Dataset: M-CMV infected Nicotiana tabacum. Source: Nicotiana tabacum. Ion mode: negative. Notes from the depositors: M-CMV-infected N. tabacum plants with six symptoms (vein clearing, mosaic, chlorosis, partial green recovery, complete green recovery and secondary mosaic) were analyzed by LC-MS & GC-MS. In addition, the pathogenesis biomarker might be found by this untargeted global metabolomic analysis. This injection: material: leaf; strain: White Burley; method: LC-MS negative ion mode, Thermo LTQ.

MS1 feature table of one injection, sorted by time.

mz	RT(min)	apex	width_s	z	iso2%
647.8	5.56	2.9e4	50	-	-
267.4	5.56	8.9e3	3	1	-
489.4	5.56	6.2e3	2	-	-
286.5	5.57	1.3e5	2	1	-
285.6	5.57	3.5e4	2	-	-
632.8	5.57	1.3e4	18	1	-
301.3	5.57	1.1e4	2	1	-
759.7	5.58	3.0e4	50	-	-
873.7	5.58	2.1e4	52	-	-
619.8	5.58	8.8e3	22	-	-
794.3	5.58	8.4e3	16	-	-
393.0	5.58	6.1e3	11	-	-
396.6	5.58	1.3e4	2	-	-
373.3	5.58	1.2e4	17	-	-
659.0	5.58	1.0e4	13	-	-
817.4	5.58	7.6e3	5	-	-
255.3	5.59	1.2e6	2	1	2
473.5	5.59	4.7e5	2	1	7
534.9	5.59	1.4e5	2	1	-
875.7	5.59	9.8e3	35	1	24
772.9	5.59	7.2e3	1	-	-
106.5	5.60	1.6e4	8	-	-
805.4	5.60	1.2e4	8	-	-
372.8	5.60	8.4e3	3	-	-
513.4	5.60	6.0e3	1	-	-
645.8	5.60	3.5e4	45	-	-
353.1	5.60	8.0e3	18	-	-
507.0	5.60	6.5e3	4	-	-
881.7	5.61	6.2e3	7	-	-
644.7	5.62	3.0e4	20	-	-
495.4	5.62	9.5e3	3	1	-
352.5	5.62	8.5e3	2	-	-
834.6	5.62	2.2e4	5	-	-
636.9	5.62	7.4e3	6	-	-
676.9	5.62	6.4e3	9	-	-
281.4	5.63	3.7e5	2	1	-
841.6	5.63	1.3e4	7	-	-
460.6	5.63	9.0e3	38	1	-
855.5	5.64	2.9e4	4	-	-
659.8	5.64	1.8e4	36	-	-
778.9	5.64	8.0e3	3	-	-
263.4	5.64	6.3e3	2	-	-
446.5	5.64	6.6e4	51	-	-
347.5	5.64	3.4e4	50	-	-
269.4	5.64	2.1e4	2	-	-
894.2	5.64	6.9e3	18	-	-
403.5	5.65	9.3e4	51	-	-
349.1	5.65	3.8e4	2	1	5
405.5	5.65	1.6e4	22	-	-
908.1	5.65	1.6e4	11	1	-
667.5	5.65	1.0e4	12	-	-
719.7	5.65	8.2e3	21	-	-
411.3	5.65	7.8e3	4	-	-
219.2	5.66	1.1e5	2	1	-
842.3	5.66	4.5e4	15	1	-
644.1	5.66	6.9e3	4	-	-
856.2	5.67	1.1e5	11	1	-
302.6	5.67	2.4e4	2	1	-
406.7	5.67	1.4e4	20	-	-
397.2	5.67	1.3e4	6	-	-
299.3	5.67	7.9e3	3	-	-
779.3	5.67	7.0e3	6	-	-
301.5	5.67	6.7e3	1	-	-
832.8	5.67	4.5e4	16	-	-
411.9	5.67	4.4e4	3	1	5
398.0	5.67	3.3e4	3	-	-
717.7	5.67	2.5e4	51	-	-
380.2	5.67	7.6e3	3	-	-
663.9	5.67	7.6e3	13	-	-
680.8	5.67	6.4e3	8	-	-
690.9	5.67	6.3e3	7	-	-
336.5	5.68	7.6e4	3	1	4
760.7	5.68	2.2e4	47	-	-
396.9	5.68	1.2e4	9	-	-
379.8	5.68	7.8e3	4	-	-
404.5	5.69	3.3e4	50	-	-
648.8	5.69	2.5e4	49	-	-
392.6	5.69	6.3e3	8	-	-
269.4	5.69	2.3e4	2	1	-
356.9	5.69	9.5e3	6	-	-
665.0	5.69	7.8e3	18	-	-
855.0	5.70	1.3e4	6	-	-
646.8	5.71	6.6e4	50	-	-
744.7	5.71	2.0e4	19	1	-
884.2	5.71	9.2e3	6	1	-
400.2	5.71	8.6e3	3	-	-
907.5	5.72	8.8e3	6	-	-
870.3	5.72	6.7e3	23	-	-
873.0	5.72	6.8e3	4	-	-
655.6	5.72	6.3e3	4	-	-
806.3	5.73	1.2e4	19	-	-
367.5	5.73	8.4e3	4	1	-
832.9	5.74	3.8e4	6	-	-
637.2	5.74	1.7e4	4	-	-
660.8	5.74	1.4e4	47	-	-
711.0	5.74	9.7e3	3	-	-
840.2	5.74	8.4e3	4	-	-
697.0	5.74	7.2e3	3	-	-
668.5	5.74	6.1e3	9	-	-
506.6	5.74	7.4e3	13	1	-
808.5	5.74	7.2e3	13	-	-
710.6	5.74	6.5e3	5	-	-
868.3	5.76	1.1e4	26	1	-
417.5	5.77	1.5e4	46	-	-
186.1	5.77	1.7e4	60	-	-
839.7	5.78	1.9e4	4	1	-
663.8	5.78	1.5e4	5	-	-
722.4	5.78	9.0e3	2	-	-
352.5	5.78	7.3e3	3	-	-
883.3	5.78	6.6e3	16	-	-
763.8	5.78	6.5e3	2	-	-
886.4	5.78	6.2e3	4	-	-
318.6	5.79	4.0e6	2	1	2
317.6	5.79	9.0e5	2	-	-
637.6	5.79	2.9e5	2	1	8
316.7	5.79	1.5e5	2	-	-
636.6	5.79	1.5e5	1	-	-
833.7	5.79	4.4e4	11	-	-
635.7	5.79	4.1e4	2	-	-
664.6	5.79	2.1e4	2	1	-
836.4	5.79	2.0e4	2	1	-
634.8	5.79	1.8e4	29	-	-
855.5	5.79	1.7e4	3	-	-
764.5	5.79	1.5e4	2	1	-
649.8	5.79	1.4e4	46	-	-
650.8	5.79	1.3e4	5	1	22
879.4	5.79	8.9e3	2	-	-
364.4	5.79	8.4e3	2	-	-
877.3	5.79	8.2e3	4	-	-
804.8	5.79	8.0e3	4	-	-
666.5	5.79	7.0e3	7	-	-
315.6	5.79	1.0e4	2	-	-
878.1	5.79	9.1e3	3	-	-
877.0	5.79	8.5e3	3	-	-
863.2	5.80	9.1e3	17	-	-
861.6	5.81	1.5e4	4	-	-
448.6	5.81	6.9e3	48	-	-
283.3	5.83	9.0e5	2	1	2
805.2	5.83	1.7e4	17	-	-
567.0	5.83	1.1e4	2	1	-
106.2	5.83	8.9e3	8	-	-
867.8	5.83	7.9e3	2	-	-
629.1	5.83	7.1e3	3	1	-
728.8	5.84	7.1e3	4	-	-
641.3	5.84	6.5e3	3	-	-
791.7	5.84	1.4e4	38	-	-
184.1	5.84	1.1e4	128	-	-
418.6	5.84	7.6e3	8	-	-
888.2	5.84	6.2e3	8	-	-
640.6	5.84	6.1e3	15	-	-
400.9	5.85	2.8e5	3	1	-
355.1	5.85	1.2e4	23	-	-
92.2	5.85	1.2e4	5	-	-
373.4	5.85	1.1e4	4	-	-
357.1	5.86	1.7e5	3	1	-
400.3	5.86	6.4e4	3	-	-
135.0	5.86	2.8e4	3	-	-
90.9	5.86	2.1e4	4	-	-
862.2	5.86	2.0e4	21	-	-
874.7	5.86	1.7e4	32	-	-
868.2	5.86	8.5e3	5	-	-
822.4	5.86	6.7e3	29	-	-
399.0	5.87	1.5e4	18	-	-
359.4	5.87	1.2e4	24	-	-
166.1	5.87	8.6e3	68	-	-
397.2	5.87	7.6e3	5	-	-
858.2	5.88	6.5e4	19	1	-
833.0	5.88	5.9e4	6	-	-
848.3	5.88	1.3e4	23	-	-
680.7	5.88	6.5e3	3	-	-
447.6	5.89	2.7e4	51	-	-
857.6	5.89	2.4e4	7	-	-
173.0	5.89	2.4e4	57	-	-
372.8	5.89	9.8e3	12	-	-
661.8	5.89	9.1e3	35	-	-
807.4	5.89	6.9e3	18	-	-
668.5	5.89	6.9e3	8	-	-
844.3	5.89	2.9e4	18	1	-
790.7	5.89	1.5e4	46	-	-
445.5	5.90	1.8e5	50	-	-
662.9	5.90	1.5e4	45	-	-
887.2	5.90	1.1e4	28	-	-
520.6	5.91	1.2e4	46	-	-
804.8	5.91	1.0e4	2	-	-
506.7	5.91	6.1e3	10	-	-
480.5	5.93	1.4e5	2	1	9
541.9	5.93	4.3e4	2	1	6
398.3	5.93	7.1e3	10	-	-
620.8	5.94	2.4e4	50	-	-
667.8	5.96	9.1e3	3	-	-
282.6	5.96	6.7e3	13	-	-
396.4	5.96	6.2e3	2	-	-
373.0	5.97	1.3e4	7	-	-
668.6	5.97	7.4e3	8	-	-
622.8	5.97	6.2e3	25	-	-
882.3	5.97	6.0e3	8	-	-
654.8	6.03	7.4e3	12	-	-
621.8	6.03	1.1e4	50	-	-
667.4	6.03	9.3e3	24	-	-
619.9	6.03	7.9e3	10	-	-
518.6	6.04	7.7e4	46	-	-
886.3	6.04	7.0e3	6	-	-
637.0	6.05	2.0e4	12	-	-
106.8	6.05	1.9e4	22	-	-
862.0	6.05	9.5e3	4	-	-
562.7	6.06	1.1e4	27	1	-
792.6	6.06	6.6e3	28	-	-
807.8	6.07	8.9e3	6	-	-
836.3	6.08	1.4e4	14	-	-
808.4	6.08	1.1e4	22	-	-
789.7	6.08	1.7e4	47	-	-
729.7	6.09	6.9e3	12	-	-
818.3	6.10	8.6e4	19	1	-
752.7	6.10	6.0e3	13	1	-
820.3	6.11	3.8e4	28	1	-
459.6	6.11	2.1e4	47	-	-
788.4	6.11	6.2e3	9	-	-
832.2	6.11	3.2e5	15	1	30
517.6	6.11	1.6e5	47	-	-
560.7	6.11	6.7e4	47	1	-
519.6	6.11	3.8e4	46	-	-
817.7	6.11	2.7e4	7	-	-
637.5	6.11	1.6e4	3	-	-
350.8	6.11	6.0e3	2	-	-
728.7	6.12	1.4e4	11	-	-
750.7	6.13	1.6e4	10	-	-
372.6	6.13	1.2e4	3	-	-
742.7	6.13	1.1e4	10	1	-
773.7	6.13	7.1e3	8	-	-
329.2	6.14	1.7e4	4	-	-
409.5	6.14	7.9e3	4	1	29
837.6	6.14	1.1e4	3	1	28
751.7	6.15	8.3e3	13	-	-
592.7	6.16	1.5e4	13	-	-
399.0	6.16	8.8e3	8	-	-
668.6	6.16	7.6e3	13	-	-
559.6	6.17	1.4e5	47	-	-
831.3	6.17	6.1e4	7	-	-
606.8	6.17	7.9e3	17	1	-
794.5	6.17	6.1e3	23	-	-
311.5	6.18	1.6e4	2	1	-
664.9	6.18	9.1e3	24	-	-
637.5	6.19	1.4e4	5	-	-
861.2	6.19	1.2e4	13	-	-
667.8	6.19	6.4e3	5	-	-
593.8	6.19	7.5e3	10	-	-
280.4	6.19	7.2e3	2	-	-
774.7	6.20	6.5e3	11	1	-
845.4	6.22	6.1e3	9	-	-
373.0	6.22	9.6e4	3	1	6
329.0	6.22	6.9e4	2	1	-
831.1	6.22	1.7e4	3	-	-
870.3	6.22	7.5e3	10	-	-
804.6	6.22	6.1e3	5	-	-
846.4	6.24	1.5e4	6	1	-
144.9	6.27	4.0e4	12	-	-
133.0	6.28	8.8e3	19	-	-
92.3	6.31	1.2e4	12	-	-
228.8	6.31	6.6e3	9	-	-
92.9	6.39	3.3e4	35	-	-
